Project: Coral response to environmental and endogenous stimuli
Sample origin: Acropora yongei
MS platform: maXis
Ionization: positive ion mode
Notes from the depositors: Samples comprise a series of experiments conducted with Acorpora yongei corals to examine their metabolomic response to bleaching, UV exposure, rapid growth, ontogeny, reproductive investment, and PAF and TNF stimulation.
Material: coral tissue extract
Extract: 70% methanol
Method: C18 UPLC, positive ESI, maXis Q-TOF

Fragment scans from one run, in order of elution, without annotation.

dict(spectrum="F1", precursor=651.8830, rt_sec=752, peakList=[(158.965, 21), (200.951, 21), (226.950, 100), (241.045, 16), (243.941, 27), (265.959, 12), (268.934, 12), (293.137, 12), (294.938, 23), (308.894, 13), (310.877, 13), (310.929, 14), (312.001, 12), (328.908, 13), (336.950, 14), (352.895, 14), (378.916, 13), (397.032, 15), (412.248, 14), (462.870, 13), (510.478, 14), (514.921, 15)])

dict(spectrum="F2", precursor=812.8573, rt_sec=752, peakList=[(136.123, 12), (150.144, 100), (158.975, 13), (226.978, 21), (242.960, 13), (258.197, 18), (296.970, 15), (336.965, 26), (338.982, 12), (362.973, 20), (376.964, 11), (405.964, 13), (472.955, 13), (473.965, 21), (495.302, 10), (537.938, 11), (537.974, 10), (540.959, 42), (542.958, 12), (566.925, 14), (609.055, 11), (666.902, 11)])

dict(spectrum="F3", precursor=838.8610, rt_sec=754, peakList=[(158.991, 7), (173.110, 12), (211.130, 7), (226.993, 100), (294.995, 25), (310.956, 7), (362.992, 46), (367.111, 8), (420.945, 6), (430.991, 46), (432.003, 17), (498.992, 21), (501.016, 7), (566.982, 13), (567.997, 8), (568.968, 8), (572.263, 9), (620.206, 6), (634.983, 10), (694.953, 7), (710.831, 6), (769.744, 6)])

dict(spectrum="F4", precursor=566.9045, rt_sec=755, peakList=[(90.979, 4), (158.974, 68), (162.951, 6), (173.091, 7), (179.075, 6), (226.916, 6), (226.967, 100), (227.972, 13), (228.978, 5), (249.955, 5), (294.963, 14), (295.157, 5), (295.965, 5), (304.138, 5), (362.889, 6), (362.965, 5), (363.963, 7), (393.944, 4), (394.324, 4), (435.300, 6), (564.401, 6), (564.987, 5)])

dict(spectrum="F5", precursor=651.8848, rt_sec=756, peakList=[(136.007, 12), (158.973, 18), (174.963, 11), (175.969, 12), (179.155, 13), (200.959, 16), (226.966, 100), (242.940, 15), (242.975, 14), (243.961, 12), (244.990, 11), (284.136, 14), (294.955, 28), (310.951, 18), (362.962, 12), (363.955, 11), (379.941, 12), (383.908, 11), (385.919, 16), (429.329, 13), (442.919, 17), (537.832, 14)])

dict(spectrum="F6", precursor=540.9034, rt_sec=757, peakList=[(90.974, 10), (130.991, 9), (135.004, 25), (158.969, 35), (197.982, 11), (198.955, 11), (199.975, 10), (200.043, 9), (200.953, 100), (226.953, 20), (228.958, 10), (234.121, 11), (265.973, 14), (269.999, 10), (270.984, 10), (282.297, 14), (283.288, 10), (366.925, 10), (387.223, 11), (495.314, 24), (538.603, 16), (538.655, 14)])

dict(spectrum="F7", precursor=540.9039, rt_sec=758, peakList=[(90.976, 12), (135.004, 24), (158.966, 13), (173.086, 10), (200.952, 100), (201.012, 15), (226.954, 28), (230.116, 16), (255.022, 18), (267.054, 8), (270.976, 10), (293.184, 12), (310.929, 14), (312.113, 10), (409.263, 9), (437.178, 7), (473.177, 11), (475.301, 8), (535.339, 9), (536.573, 6), (538.576, 10), (539.024, 6)])

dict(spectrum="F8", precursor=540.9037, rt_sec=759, peakList=[(129.981, 14), (135.001, 21), (143.042, 14), (158.966, 11), (175.951, 14), (200.952, 100), (201.952, 10), (225.054, 19), (226.955, 22), (243.023, 13), (265.975, 12), (268.946, 12), (270.987, 12), (314.897, 13), (334.959, 10), (359.256, 14), (367.202, 9), (395.215, 12), (403.198, 9), (507.259, 8), (538.580, 10), (539.288, 11)])

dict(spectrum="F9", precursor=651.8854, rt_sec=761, peakList=[(107.973, 16), (158.964, 11), (169.079, 16), (174.934, 12), (226.950, 100), (243.944, 24), (244.984, 13), (277.144, 16), (280.157, 11), (294.938, 14), (311.937, 12), (312.037, 12), (336.928, 16), (366.203, 15), (391.916, 12), (402.842, 12), (445.161, 13), (464.840, 12), (472.907, 12), (632.783, 12), (648.433, 13), (649.584, 12)])

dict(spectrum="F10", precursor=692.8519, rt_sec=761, peakList=[(158.964, 14), (164.086, 13), (200.947, 26), (216.923, 32), (218.916, 17), (226.952, 100), (228.957, 16), (254.948, 15), (265.972, 21), (268.962, 18), (271.980, 19), (282.009, 13), (294.943, 32), (336.994, 15), (341.076, 17), (352.904, 15), (381.110, 13), (420.892, 17), (570.867, 13), (598.828, 16), (624.848, 13), (690.647, 20)])

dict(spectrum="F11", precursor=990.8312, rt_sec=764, peakList=[(149.021, 19), (226.950, 100), (265.963, 17), (294.940, 47), (362.936, 28), (378.909, 16), (408.169, 17), (430.907, 21), (437.882, 21), (446.044, 18), (472.389, 18), (498.901, 23), (514.876, 17), (515.907, 20), (580.907, 17), (582.866, 33), (608.884, 17), (634.848, 18), (650.852, 26), (693.834, 16), (718.836, 20), (719.855, 16)])

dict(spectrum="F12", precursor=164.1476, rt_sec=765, peakList=[(104.053, 5), (119.076, 5), (120.080, 39), (121.088, 6), (132.076, 6), (134.095, 55), (135.103, 100), (136.112, 4), (148.110, 16), (149.119, 23), (149.956, 4)])

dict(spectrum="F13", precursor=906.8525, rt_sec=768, peakList=[(158.961, 14), (200.952, 14), (226.951, 100), (265.139, 14), (265.162, 14), (294.940, 47), (295.948, 19), (362.928, 44), (364.003, 16), (369.974, 12), (379.931, 12), (430.911, 94), (431.912, 33), (498.893, 48), (499.898, 20), (563.300, 13), (566.890, 24), (567.906, 15), (633.120, 18), (635.868, 23), (702.838, 26), (703.879, 14)])

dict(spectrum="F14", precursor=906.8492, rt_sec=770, peakList=[(158.963, 22), (197.980, 14), (200.951, 11), (226.952, 64), (294.933, 19), (362.926, 68), (363.931, 12), (404.920, 11), (430.911, 100), (446.882, 14), (446.937, 13), (478.835, 12), (498.890, 45), (499.907, 14), (505.724, 11), (540.898, 13), (566.884, 29), (626.847, 13), (634.873, 15), (729.634, 11), (745.606, 14), (768.395, 12)])

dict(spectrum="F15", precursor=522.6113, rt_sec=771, peakList=[(136.115, 84), (158.961, 82), (175.036, 99), (192.105, 76), (207.144, 66), (217.120, 76), (226.944, 75), (261.083, 93), (299.111, 68), (319.113, 100), (321.870, 88), (335.825, 51), (352.894, 93), (355.895, 59), (385.137, 57), (385.215, 76), (409.214, 68), (429.327, 75), (434.364, 59), (454.200, 59), (479.730, 51), (485.488, 60)])

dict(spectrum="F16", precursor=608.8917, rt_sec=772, peakList=[(150.094, 8), (158.967, 19), (174.950, 8), (197.974, 8), (200.953, 100), (202.955, 9), (216.927, 9), (224.144, 9), (226.957, 15), (232.055, 8), (249.173, 8), (264.934, 9), (270.976, 12), (294.946, 9), (336.929, 7), (347.880, 9), (367.908, 9), (383.110, 8), (405.119, 9), (477.220, 8), (542.268, 9), (606.671, 7)])

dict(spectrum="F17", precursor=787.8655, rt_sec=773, peakList=[(158.971, 16), (226.954, 100), (242.928, 17), (243.948, 18), (265.955, 13), (310.929, 25), (313.976, 13), (336.918, 18), (345.268, 13), (352.904, 16), (362.922, 39), (364.933, 14), (378.908, 33), (404.934, 15), (430.087, 13), (430.915, 21), (446.911, 15), (447.908, 15), (472.904, 13), (514.881, 16), (528.847, 13), (726.825, 12)])

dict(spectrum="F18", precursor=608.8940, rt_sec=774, peakList=[(123.007, 14), (132.989, 21), (135.003, 20), (158.960, 13), (200.952, 100), (226.950, 34), (243.947, 13), (265.961, 26), (268.935, 35), (270.976, 18), (276.948, 23), (282.312, 16), (336.928, 67), (337.055, 16), (348.889, 13), (357.341, 13), (362.938, 16), (381.249, 15), (437.205, 15), (506.307, 17), (591.321, 15), (607.384, 14)])

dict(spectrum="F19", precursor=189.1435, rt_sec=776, peakList=[(104.047, 10), (117.059, 12), (134.095, 100), (135.099, 34), (136.156, 5), (136.989, 6), (145.095, 9), (146.093, 10), (148.111, 23), (149.118, 65), (150.121, 37), (150.866, 7), (159.091, 20), (160.105, 13), (173.107, 9), (174.114, 9), (175.088, 10), (175.114, 7), (175.133, 9), (189.141, 17)])

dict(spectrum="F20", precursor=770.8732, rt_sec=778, peakList=[(120.998, 6), (158.966, 7), (209.070, 5), (224.104, 6), (226.951, 100), (242.923, 12), (268.945, 13), (270.973, 6), (294.939, 25), (313.974, 7), (362.924, 64), (363.287, 5), (363.922, 10), (363.955, 7), (364.928, 7), (421.899, 6), (430.915, 34), (431.915, 7), (433.940, 5), (498.902, 15), (499.915, 6), (566.884, 5)])

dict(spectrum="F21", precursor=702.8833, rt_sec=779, peakList=[(158.965, 17), (226.952, 100), (227.963, 4), (294.936, 12), (362.927, 19), (430.914, 9), (498.891, 6)])

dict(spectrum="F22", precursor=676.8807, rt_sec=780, peakList=[(142.958, 15), (158.965, 23), (200.952, 99), (226.952, 37), (265.962, 28), (268.940, 17), (333.281, 17), (333.954, 16), (336.927, 100), (394.888, 15), (404.916, 46), (405.922, 28), (413.262, 16), (430.912, 24), (431.908, 16), (470.936, 25), (472.906, 65), (540.892, 31), (548.933, 16), (611.550, 21), (666.826, 18), (674.528, 16)])

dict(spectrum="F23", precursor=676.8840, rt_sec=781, peakList=[(158.966, 17), (200.951, 46), (226.950, 51), (265.179, 15), (268.958, 15), (285.010, 17), (336.926, 100), (337.941, 20), (338.935, 17), (362.911, 30), (393.287, 17), (404.915, 47), (405.958, 15), (469.935, 17), (471.033, 17), (472.899, 70), (515.917, 20), (540.895, 26), (564.913, 15), (605.399, 15), (636.872, 16), (636.933, 18)])

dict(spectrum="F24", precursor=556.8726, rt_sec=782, peakList=[(103.012, 15), (158.963, 15), (200.955, 18), (216.923, 40), (218.922, 15), (226.949, 100), (232.059, 14), (276.934, 13), (282.971, 15), (284.903, 20), (298.921, 13), (327.121, 13), (336.937, 37), (352.905, 29), (353.908, 18), (362.930, 17), (404.916, 15), (420.883, 13), (428.913, 13), (430.906, 15), (441.308, 13), (554.376, 14)])

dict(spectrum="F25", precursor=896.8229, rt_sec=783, peakList=[(158.960, 22), (226.951, 100), (284.913, 19), (285.087, 18), (336.923, 18), (352.900, 32), (354.891, 20), (362.925, 24), (420.880, 37), (421.885, 40), (422.880, 18), (430.914, 29), (488.871, 41), (489.887, 30), (556.843, 27), (558.897, 18), (566.883, 23), (654.801, 19), (692.819, 19), (820.808, 20), (838.838, 18), (872.832, 17)])

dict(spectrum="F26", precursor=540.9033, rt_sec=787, peakList=[(106.949, 6), (132.988, 7), (155.864, 5), (158.968, 10), (174.935, 6), (174.965, 8), (178.138, 8), (200.855, 6), (200.955, 100), (201.957, 6), (226.954, 15), (242.929, 5), (276.935, 6), (283.257, 6), (312.935, 5), (331.195, 5), (336.936, 9), (362.859, 5), (378.911, 6), (386.185, 7), (391.337, 6), (537.791, 6)])

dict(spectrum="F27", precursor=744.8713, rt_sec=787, peakList=[(158.966, 19), (200.955, 73), (201.957, 8), (226.955, 39), (262.071, 9), (284.904, 10), (310.934, 9), (336.931, 100), (337.937, 16), (362.931, 11), (378.914, 10), (404.916, 66), (405.928, 8), (430.923, 15), (446.909, 8), (472.905, 31), (474.944, 8), (514.917, 13), (521.772, 8), (582.872, 12), (650.875, 8), (728.839, 8)])

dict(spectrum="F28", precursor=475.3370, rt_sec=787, peakList=[(124.935, 4), (132.988, 4), (135.003, 4), (143.145, 3), (158.967, 6), (162.947, 3), (174.953, 3), (177.116, 4), (200.954, 12), (201.957, 3), (202.955, 4), (203.260, 4), (222.193, 4), (226.957, 3), (243.944, 4), (256.912, 4), (305.175, 3), (312.066, 3), (352.262, 3), (401.373, 4), (470.867, 4), (475.331, 100)])

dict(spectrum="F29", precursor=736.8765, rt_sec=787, peakList=[(90.975, 15), (158.966, 53), (226.954, 100), (362.931, 41), (363.934, 12), (396.888, 14), (404.916, 14), (430.917, 65), (462.884, 18), (498.909, 25), (499.909, 16), (530.862, 17), (566.890, 33), (567.905, 14), (582.899, 12), (599.828, 13), (600.857, 17), (634.884, 26), (651.728, 13), (666.880, 15), (697.205, 17), (702.872, 29)])

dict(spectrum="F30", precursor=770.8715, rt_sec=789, peakList=[(158.964, 16), (158.994, 4), (226.952, 100), (227.956, 5), (277.124, 5), (294.935, 26), (362.926, 63), (363.924, 11), (420.895, 4), (430.913, 44), (431.924, 6), (460.281, 5), (488.576, 5), (498.904, 8), (540.895, 4), (566.897, 6), (583.503, 4), (592.837, 5), (612.794, 4), (700.227, 4), (704.790, 4)])

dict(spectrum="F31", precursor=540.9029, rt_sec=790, peakList=[(129.994, 7), (158.961, 14), (159.967, 4), (174.953, 5), (200.951, 100), (201.954, 6), (226.861, 5), (226.951, 15), (238.905, 7), (262.917, 5), (268.950, 4), (281.105, 5), (294.937, 5), (295.147, 7), (310.874, 4), (310.930, 7), (352.858, 8), (378.942, 4), (408.901, 6), (465.794, 4), (481.267, 6), (489.123, 6)])

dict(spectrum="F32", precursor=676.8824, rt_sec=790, peakList=[(158.965, 21), (200.951, 100), (201.953, 8), (216.931, 9), (226.949, 44), (243.921, 9), (268.948, 11), (270.978, 11), (272.927, 8), (280.901, 9), (336.926, 52), (339.938, 11), (404.915, 26), (421.214, 10), (431.917, 14), (442.369, 9), (446.896, 13), (465.309, 8), (472.905, 10), (476.885, 8), (573.376, 10), (650.832, 9)])

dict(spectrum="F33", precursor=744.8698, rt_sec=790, peakList=[(158.966, 10), (200.950, 29), (226.951, 37), (242.921, 9), (336.927, 36), (382.296, 10), (383.196, 11), (404.911, 35), (430.914, 13), (472.896, 100), (473.919, 10), (498.910, 10), (540.888, 60), (542.809, 9), (567.909, 10), (583.855, 10), (608.853, 11), (608.894, 10), (610.878, 9), (620.855, 10), (674.909, 10), (742.314, 10)])

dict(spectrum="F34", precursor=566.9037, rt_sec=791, peakList=[(158.961, 44), (158.988, 5), (159.965, 5), (160.969, 5), (184.069, 6), (226.950, 100), (228.952, 6), (292.912, 6), (294.941, 8), (298.861, 5), (304.909, 5), (318.915, 5), (344.057, 5), (362.919, 13), (369.903, 6), (388.885, 5), (393.320, 5), (394.312, 6), (460.888, 5), (549.758, 7), (550.799, 5), (564.848, 5)])

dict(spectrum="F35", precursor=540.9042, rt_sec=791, peakList=[(132.956, 8), (158.961, 12), (174.950, 7), (192.068, 9), (193.082, 6), (194.939, 6), (195.106, 6), (198.891, 7), (200.951, 100), (201.955, 6), (207.093, 6), (226.951, 12), (242.926, 11), (243.936, 6), (249.029, 7), (268.939, 13), (269.257, 8), (309.139, 6), (387.842, 6), (502.358, 7), (523.386, 8), (536.858, 6)])

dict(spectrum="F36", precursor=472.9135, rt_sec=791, peakList=[(132.963, 14), (158.961, 37), (174.951, 20), (200.950, 100), (201.959, 21), (220.929, 15), (226.969, 14), (236.910, 17), (242.921, 18), (266.914, 14), (298.892, 14), (306.893, 17), (310.926, 14), (322.250, 16), (330.924, 18), (336.056, 22), (356.869, 18), (388.873, 17), (397.178, 24), (427.288, 14), (440.884, 14), (471.212, 17)])

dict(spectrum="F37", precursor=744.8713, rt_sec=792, peakList=[(158.960, 16), (200.952, 44), (226.953, 82), (262.881, 14), (272.950, 14), (294.925, 16), (336.927, 100), (337.930, 21), (341.930, 14), (360.869, 14), (362.925, 22), (372.914, 14), (404.909, 22), (404.986, 17), (405.932, 13), (430.900, 14), (440.888, 13), (460.850, 16), (476.850, 14), (512.962, 16), (556.878, 15), (648.792, 16)])

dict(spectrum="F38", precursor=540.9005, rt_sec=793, peakList=[(158.963, 18), (174.946, 17), (200.954, 100), (220.933, 17), (226.951, 32), (238.977, 12), (261.191, 21), (262.931, 25), (267.882, 16), (274.915, 12), (323.131, 17), (332.855, 19), (366.910, 14), (376.875, 17), (382.913, 15), (426.813, 17), (428.863, 12), (465.753, 25), (471.327, 14), (500.257, 14), (528.331, 13), (538.300, 19)])

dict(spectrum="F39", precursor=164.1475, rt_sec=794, peakList=[(93.060, 12), (104.006, 11), (105.058, 10), (106.067, 11), (113.042, 11), (116.969, 14), (118.066, 12), (119.956, 11), (120.081, 14), (121.086, 13), (122.093, 11), (134.096, 92), (135.104, 100), (136.105, 23), (147.095, 14), (148.110, 33), (149.118, 8), (150.115, 11)])

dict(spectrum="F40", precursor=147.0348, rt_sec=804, peakList=[(91.053, 14), (103.053, 17), (104.006, 15), (104.049, 18), (105.024, 20), (106.003, 100), (121.972, 16), (124.012, 44), (131.054, 14), (132.066, 16), (133.975, 9), (134.097, 50), (135.101, 91)])
